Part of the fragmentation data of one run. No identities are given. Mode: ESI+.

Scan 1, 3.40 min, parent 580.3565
{116.9694, 5};{195.0358, 100}

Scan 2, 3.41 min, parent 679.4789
{83.0907, 1};{100.1120, 3};{184.0698, 19};{195.0262, 3};{195.0409, 4};{232.9869, 4};{417.1883, 3};{443.2512, 13};{485.3630, 1};{601.4554, 6};{619.3302, 2};{619.4075, 2};{679.4704, 100}

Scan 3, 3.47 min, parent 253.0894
{59.0629, 37};{114.9525, 3};{116.9683, 69};{134.9783, 6};{152.9899, 3};{195.0361, 100};{253.0885, 11}

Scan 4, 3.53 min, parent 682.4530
{59.0629, 9};{102.0788, 1};{139.1075, 1};{195.0370, 1};{497.2738, 5};{518.8269, 5};{553.3276, 2};{583.4204, 2};{608.2611, 5};{609.3964, 2};{622.4398, 2};{637.3433, 20};{637.3760, 5};{664.2308, 2};{665.4651, 23};{682.4514, 100}

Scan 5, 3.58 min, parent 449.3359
{59.0629, 95};{116.9678, 5};{195.0358, 8};{196.0330, 3};{212.9603, 3};{255.0021, 3};{280.9526, 3};{297.2448, 4};{367.2813, 6};{368.3441, 4};{369.2914, 4};{389.0880, 5};{389.2439, 3};{391.2178, 3};{414.2920, 3};{414.3401, 4};{449.3401, 100}

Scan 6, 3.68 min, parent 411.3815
{149.0219, 10};{150.0273, 5};{217.0179, 100};{232.9835, 8};{293.0017, 7};{355.2272, 15};{393.3711, 4};{394.2359, 5};{411.3803, 6}

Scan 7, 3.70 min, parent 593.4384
{89.0605, 17};{116.9680, 15};{177.1109, 13};{184.0802, 15};{195.0350, 100};{277.2167, 42};{279.2332, 57};{280.2302, 31};{343.2213, 14};{399.2305, 24};{533.2570, 40};{533.3698, 20};{535.3436, 17};{558.4523, 93};{558.4650, 19};{558.4800, 29};{575.4543, 32};{575.4849, 41};{576.3630, 24};{576.4034, 18};{576.4625, 65};{584.9197, 40}

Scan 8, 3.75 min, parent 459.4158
{59.0625, 62};{59.0833, 3};{69.0473, 5};{185.1086, 3};{195.0270, 3};{195.0448, 7};{217.0208, 9};{265.0771, 8};{294.9872, 8};{314.9933, 9};{325.2144, 9};{325.2296, 13};{338.9753, 14};{339.2437, 4};{362.3380, 5};{371.1888, 6};{385.1906, 7};{413.1868, 7};{441.1832, 8};{441.3477, 18};{442.3148, 18};{459.4153, 100}

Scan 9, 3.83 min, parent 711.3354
{59.0616, 8};{100.1111, 2};{425.3158, 4};{426.3262, 4};{427.3246, 11};{517.3575, 6};{538.0064, 8};{630.9741, 1};{649.1658, 1};{649.2885, 3};{675.3784, 4};{694.5482, 2};{694.5891, 2};{694.6188, 4};{711.3342, 100}

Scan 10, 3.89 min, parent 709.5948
{117.0917, 6};{175.1316, 8};{233.1753, 9};{425.3148, 100};{692.5621, 24};{709.5850, 32}

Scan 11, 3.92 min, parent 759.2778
{59.0629, 6};{86.0983, 1};{184.0735, 8};{281.0443, 1};{281.0596, 1};{282.0500, 1};{329.0081, 1};{371.0562, 12};{415.0390, 1};{429.0945, 1};{503.1143, 1};{504.1212, 1};{565.0624, 1};{565.0865, 3};{565.4335, 1};{653.7352, 1};{655.1234, 1};{699.3085, 1};{756.8416, 1};{759.2786, 100}

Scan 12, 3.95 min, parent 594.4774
{81.0692, 3};{83.0849, 2};{95.0851, 3};{100.1131, 10};{184.0757, 2};{191.1470, 2};{195.0381, 2};{263.2392, 3};{279.2315, 53};{297.2409, 3};{305.2335, 2};{405.3673, 4};{457.0068, 3};{505.4454, 2};{523.4488, 3};{541.4553, 8};{541.4799, 4};{559.4685, 47};{577.4748, 15};{577.4982, 17};{588.1243, 2};{594.4721, 100}

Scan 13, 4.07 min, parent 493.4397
{59.0634, 46};{100.1160, 7};{217.0153, 33};{239.0020, 28};{251.0458, 23};{252.0570, 23};{307.1025, 16};{308.1219, 44};{363.1707, 7};{363.1922, 7};{364.1781, 53};{370.9837, 10};{412.0867, 7};{415.3175, 11};{419.2433, 23};{420.2222, 13};{420.2429, 49};{433.0264, 30};{433.0502, 22};{435.3752, 15};{476.2882, 45};{476.3100, 100}

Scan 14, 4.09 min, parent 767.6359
{117.0909, 5};{175.1322, 10};{233.1744, 7};{291.2172, 4};{483.3518, 100};{750.6069, 34};{767.6324, 56}

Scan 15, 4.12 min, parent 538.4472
{83.0863, 2};{100.1125, 42};{148.1268, 2};{195.0386, 4};{223.0586, 15};{281.0506, 9};{418.1819, 1};{497.2849, 30};{503.4551, 13};{536.7197, 5};{538.4514, 100}

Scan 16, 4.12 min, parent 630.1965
{223.0683, 26};{267.0037, 21};{281.0535, 19};{283.0463, 12};{341.0096, 18};{343.0219, 35};{355.0700, 39};{356.0714, 26};{357.0723, 88};{371.0960, 32};{371.1120, 16};{372.1021, 42};{373.1010, 100};{429.0935, 13};{445.1181, 12};{447.1151, 43};{530.4301, 12};{531.4278, 30};{570.3303, 14};{595.1724, 17};{613.1644, 16};{630.1925, 89}

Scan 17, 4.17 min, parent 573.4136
{59.0614, 15};{195.0402, 20};{397.3142, 4};{414.2618, 6};{415.2750, 4};{435.0167, 3};{435.2434, 3};{453.1981, 11};{556.3828, 5};{571.5680, 3};{573.4103, 100}

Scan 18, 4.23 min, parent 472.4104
{59.0622, 62};{100.1134, 3};{100.1274, 5};{103.0786, 2};{175.1368, 6};{352.1294, 6};{353.0529, 5};{409.4039, 8};{413.2423, 7};{414.2694, 5};{437.3905, 5};{455.3684, 7};{472.4141, 100}

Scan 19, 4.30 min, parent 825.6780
{117.0904, 3};{175.1320, 8};{233.1747, 7};{291.2162, 3};{349.2569, 3};{541.3927, 100};{808.6503, 27};{825.6771, 63}

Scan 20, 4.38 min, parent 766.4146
{184.0723, 1};{286.0069, 2};{577.2932, 3};{625.4216, 1};{686.5404, 1};{704.3753, 4};{749.5167, 2};{766.4245, 100}

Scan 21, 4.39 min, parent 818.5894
{184.0732, 14};{624.4539, 1};{759.4492, 1};{800.5798, 18};{815.9510, 1};{818.5843, 100}

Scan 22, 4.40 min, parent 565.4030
{116.9674, 3};{133.0991, 5};{145.1000, 3};{195.0359, 27};{195.1160, 3};{268.9493, 3};{283.2059, 7};{295.2060, 4};{310.9978, 5};{329.0065, 12};{353.0422, 3};{361.2558, 10};{371.0550, 85};{419.2918, 4};{427.2987, 10};{485.3440, 5};{565.4032, 100}

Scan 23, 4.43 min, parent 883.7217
{117.0910, 4};{175.1316, 8};{233.1742, 5};{291.2174, 5};{349.2597, 4};{599.4348, 100};{866.6939, 32};{883.7225, 76}

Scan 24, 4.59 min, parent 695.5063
{338.3427, 2};{512.4429, 28};{580.5371, 12};{636.4327, 31};{693.2853, 2};{695.5112, 100}

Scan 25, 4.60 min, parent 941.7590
{117.0917, 4};{175.1326, 10};{233.1773, 5};{291.2192, 5};{349.2598, 4};{407.3106, 4};{657.4767, 100};{924.7296, 37};{941.7624, 96}

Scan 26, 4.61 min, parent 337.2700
{59.0604, 10};{59.0676, 35};{98.9716, 15};{126.0946, 10};{149.1277, 15};{174.9139, 12};{201.0473, 31};{237.0871, 34};{238.0921, 18};{277.0271, 20};{277.0464, 5};{279.0932, 100};{279.1131, 30};{320.2728, 11};{337.2735, 27}

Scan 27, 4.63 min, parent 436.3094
{57.0717, 3};{71.0871, 4};{126.0662, 3};{127.1523, 3};{149.0214, 4};{149.0363, 4};{153.0526, 6};{154.0616, 4};{250.2010, 4};{264.2001, 3};{296.1925, 6};{310.2204, 6};{351.2589, 3};{374.2654, 9};{374.2758, 5};{376.2891, 78};{376.3420, 3};{391.2903, 3};{394.3077, 7};{419.1713, 7};{419.3214, 23};{436.3105, 100}

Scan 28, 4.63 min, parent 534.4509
{100.1147, 23};{116.9688, 21};{117.9753, 6};{152.9923, 7};{195.0373, 100};{196.0379, 45};{197.0413, 16};{309.2163, 10};{333.2990, 11};{376.2998, 6};{397.0395, 13};{411.0936, 12};{435.3370, 43};{436.3112, 9};{439.1429, 9};{474.2623, 5};{534.4570, 43}

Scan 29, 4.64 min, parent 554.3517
{217.0181, 100};{223.0606, 4};{266.9924, 4};{281.0481, 6};{355.0789, 17};{360.3177, 5};{371.1035, 33}

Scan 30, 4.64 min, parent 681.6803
{253.0953, 3};{343.3527, 5};{344.3496, 100};{496.2729, 13};{551.3354, 12};{552.3201, 14};{607.3710, 3};{607.4058, 3};{608.3644, 5};{608.4014, 28};{621.4016, 5};{621.4232, 6};{664.4554, 78};{664.4987, 5};{681.6788, 24}

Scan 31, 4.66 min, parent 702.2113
{147.0656, 3};{207.0312, 5};{223.0624, 15};{267.0005, 17};{281.0517, 23};{297.0809, 10};{315.0926, 2};{341.0158, 35};{353.9432, 2};{355.0701, 69};{371.1010, 58};{429.0854, 42};{445.1196, 42};{519.1248, 2};{651.1342, 2};{667.1780, 12};{685.1849, 5};{702.2130, 100}

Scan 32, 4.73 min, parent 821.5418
{184.0703, 5};{201.0688, 4};{219.1730, 8};{350.1659, 2};{384.1578, 2};{417.1749, 2};{568.3320, 12};{603.3545, 3};{614.3887, 4};{627.2889, 3};{627.3168, 4};{627.4391, 4};{638.4888, 19};{659.3093, 3};{736.4280, 4};{759.4371, 18};{761.2039, 3};{761.4590, 9};{761.4901, 4};{762.4835, 5};{786.4858, 23};{821.5347, 100}

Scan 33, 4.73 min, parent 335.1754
{57.0746, 2};{59.0649, 1};{141.0745, 2};{145.1050, 4};{149.0183, 6};{159.0786, 6};{163.1170, 4};{205.0441, 7};{215.1390, 15};{215.1523, 2};{223.0488, 7};{228.1530, 7};{243.1720, 12};{250.9906, 5};{253.1978, 10};{256.1832, 7};{271.1989, 21};{271.2155, 24};{279.1187, 25};{335.1757, 100}

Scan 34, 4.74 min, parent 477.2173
{159.0821, 4};{213.1610, 3};{215.1426, 12};{223.0507, 15};{243.1749, 4};{271.2070, 18};{279.1154, 27};{305.0324, 18};{335.1772, 58};{361.0954, 36};{417.1574, 100}

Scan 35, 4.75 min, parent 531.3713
{59.0631, 17};{411.0240, 5};{496.3411, 3};{531.3654, 100}

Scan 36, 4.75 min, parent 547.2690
{59.0669, 16};{193.0081, 5};{324.9020, 9};{427.0136, 28};{487.0218, 8};{547.2650, 100}

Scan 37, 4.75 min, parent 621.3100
{215.1427, 4};{223.0518, 11};{271.2057, 8};{279.1148, 11};{297.1249, 2};{335.1768, 11};{397.0594, 4};{433.1507, 5};{453.1212, 17};{509.1830, 52};{565.2456, 33};{621.3064, 100}

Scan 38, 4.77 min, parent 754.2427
{59.0649, 14};{87.0834, 10};{565.2520, 6};{621.2690, 16};{621.3157, 84};{621.3403, 7};{643.2687, 20};{650.3424, 13};{694.3552, 100};{694.3909, 10};{695.2291, 21};{754.2339, 90}

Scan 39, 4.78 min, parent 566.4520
{104.1086, 6};{184.0719, 3};{223.0513, 10};{224.0544, 6};{272.2122, 2};{279.1143, 4};{280.1166, 5};{335.1741, 2};{336.1818, 3};{398.0678, 2};{453.1235, 5};{454.1273, 11};{509.1853, 9};{510.1849, 55};{566.4506, 100}

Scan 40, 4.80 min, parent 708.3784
{88.0774, 11};{509.1866, 2};{565.2478, 2};{621.3084, 16};{706.1184, 1};{708.3771, 100}

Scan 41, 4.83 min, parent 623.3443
{223.0526, 14};{224.0545, 13};{225.0585, 5};{271.2058, 5};{272.2099, 9};{279.1150, 10};{280.1190, 11};{281.1217, 6};{335.1764, 8};{336.1809, 13};{337.1833, 9};{398.0641, 5};{434.1555, 5};{435.1537, 6};{453.1262, 6};{454.1209, 24};{455.1276, 24};{509.1822, 7};{510.1867, 50};{511.1910, 100};{566.2499, 17};{567.2534, 81}

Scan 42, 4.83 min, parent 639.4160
{223.0527, 8};{224.0561, 5};{271.2072, 7};{272.2107, 9};{279.1159, 10};{280.1192, 8};{335.1786, 12};{336.1822, 14};{453.1230, 11};{454.1274, 15};{509.1846, 24};{510.1880, 38};{565.2480, 14};{566.2499, 47};{620.3233, 5};{621.3115, 9};{622.3109, 100};{623.3626, 5};{623.7336, 5};{623.9476, 8};{624.1423, 6};{624.3282, 5}

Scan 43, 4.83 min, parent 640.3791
{223.0528, 4};{224.0563, 3};{279.1162, 3};{280.1194, 4};{336.1819, 5};{337.1841, 4};{454.1272, 6};{455.1299, 7};{509.1856, 3};{510.1891, 17};{511.1922, 29};{566.2515, 9};{567.2543, 29};{622.3156, 7};{623.3149, 100}

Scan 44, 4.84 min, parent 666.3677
{509.1891, 11};{565.2507, 7};{621.3102, 84};{666.3668, 100}

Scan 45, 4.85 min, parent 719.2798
{184.0738, 78};{701.5590, 5};{719.2742, 100}

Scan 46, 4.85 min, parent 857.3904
{195.0363, 22};{237.0838, 100};{857.3873, 47}

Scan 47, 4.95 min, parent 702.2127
{184.0731, 51};{207.0319, 5};{221.0825, 3};{223.0644, 13};{266.9978, 17};{281.0515, 22};{297.0858, 6};{315.0873, 3};{324.9846, 4};{341.0196, 37};{355.0711, 70};{371.1003, 57};{429.0883, 39};{445.1195, 51};{503.1001, 3};{519.1425, 6};{519.1569, 4};{643.2975, 10};{644.2878, 6};{651.1385, 4};{667.1735, 13};{702.2098, 100}

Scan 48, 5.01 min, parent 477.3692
{59.0627, 62};{195.0345, 4};{239.1439, 5};{271.2001, 3};{305.0438, 2};{335.1688, 2};{354.9983, 2};{361.0961, 6};{361.1272, 2};{381.3375, 2};{417.0519, 10};{417.1461, 7};{417.1688, 9};{421.2481, 2};{442.3321, 4};{445.3575, 2};{460.2767, 4};{477.3724, 100}

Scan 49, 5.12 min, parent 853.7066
{117.0921, 5};{175.1340, 9};{233.1712, 9};{291.2187, 6};{541.3961, 100};{697.5518, 5};{836.6744, 26};{836.7106, 7};{853.7083, 70}

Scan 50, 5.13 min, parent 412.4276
{59.0629, 96};{100.1132, 26};{146.8736, 8};{148.8894, 16};{217.0119, 30};{217.0233, 52};{218.0210, 46};{218.2081, 6};{232.9832, 75};{292.0198, 5};{293.0027, 90};{294.0056, 10};{308.0378, 10};{311.0249, 5};{352.0314, 21};{352.0431, 17};{352.0520, 27};{354.3649, 13};{377.3427, 11};{395.2482, 8};{395.2608, 6};{412.4273, 100}

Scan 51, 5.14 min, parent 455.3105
{195.0325, 2};{201.0463, 3};{214.9504, 3};{232.9838, 5};{232.9939, 4};{261.1140, 11};{293.0022, 6};{351.0570, 7};{397.3118, 9};{414.2722, 7};{455.3153, 100}

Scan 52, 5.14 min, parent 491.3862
{59.0634, 52};{195.0345, 3};{195.0459, 15};{491.3817, 100}

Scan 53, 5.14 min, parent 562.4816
{100.1155, 100};{195.0450, 34};{217.0068, 8};{463.3850, 12}

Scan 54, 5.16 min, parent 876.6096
{262.2509, 27};{474.4727, 8};{499.4906, 12};{514.4609, 43};{516.4768, 44};{534.4844, 100};{552.4895, 13};{599.4968, 34};{621.3206, 11};{638.4504, 36};{638.4680, 8};{681.5385, 13};{682.5429, 55};{682.5826, 35};{696.5311, 31};{697.5104, 13};{697.5413, 10};{816.4626, 13};{818.5913, 8};{858.5804, 85};{858.6081, 47};{859.5162, 13}

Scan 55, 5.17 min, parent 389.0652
{116.9682, 30};{134.9787, 4};{195.0361, 100};{371.0529, 21};{389.0639, 7}

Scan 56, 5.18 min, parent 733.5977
{184.0734, 37};{675.5421, 100};{733.5943, 13}

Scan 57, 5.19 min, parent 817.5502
{163.1140, 4};{184.0723, 8};{219.1752, 10};{444.2226, 8};{470.2290, 5};{475.2699, 3};{503.2974, 13};{576.2656, 6};{632.3367, 10};{632.3599, 4};{638.4462, 4};{688.3954, 29};{688.4324, 5};{697.5316, 13};{713.4839, 19};{731.5070, 3};{744.4641, 14};{757.5267, 8};{757.5601, 5};{759.5602, 13};{800.5413, 10};{817.5618, 100}

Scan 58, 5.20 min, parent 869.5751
{184.0735, 24};{675.5430, 100};{869.5692, 22}

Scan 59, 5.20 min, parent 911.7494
{117.0899, 4};{175.1323, 9};{184.0718, 3};{233.1767, 8};{291.2173, 4};{599.4360, 100};{675.5305, 8};{894.7200, 36};{911.7516, 93}

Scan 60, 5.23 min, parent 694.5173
{474.4692, 10};{492.4810, 9};{579.5319, 100};{654.4269, 3};{664.9807, 7};{692.2777, 3};{694.5158, 98}

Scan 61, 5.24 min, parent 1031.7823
{104.1057, 9};{165.0920, 6};{341.2623, 9};{493.4977, 7};{638.3644, 16};{638.4411, 33};{694.5205, 21};{695.0172, 9};{697.5174, 100};{698.5358, 13};{699.4999, 45};{837.5423, 9};{838.2919, 14};{907.8380, 10};{911.5136, 15};{969.4629, 46};{971.4941, 25};{1000.5006, 5};{1000.9270, 21};{1001.3892, 5};{1014.6434, 16};{1014.6690, 16}

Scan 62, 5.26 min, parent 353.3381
{69.0723, 7};{146.8734, 18};{148.8891, 23};{190.9368, 4};{195.0372, 8};{232.9833, 100};{233.9853, 5};{250.9943, 20};{285.2787, 3};{293.0037, 85};{311.0182, 12};{336.2942, 6};{353.3423, 31}

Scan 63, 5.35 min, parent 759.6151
{184.0735, 32};{701.5579, 100};{759.6083, 15}

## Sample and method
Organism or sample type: Homo sapiens
Run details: method: QTOF positive mode; time: about 3 weeks, before tenth ECT; treatment: electroconvulsive therapy; material: blood plasma; clinical group: treatment-resistant depression
Project: Metabolomics Workbench ST000775 - GNPS - Michigan Biomarkers for Refractory Depression (Bluebird) metabolomics pilot study
MassIVE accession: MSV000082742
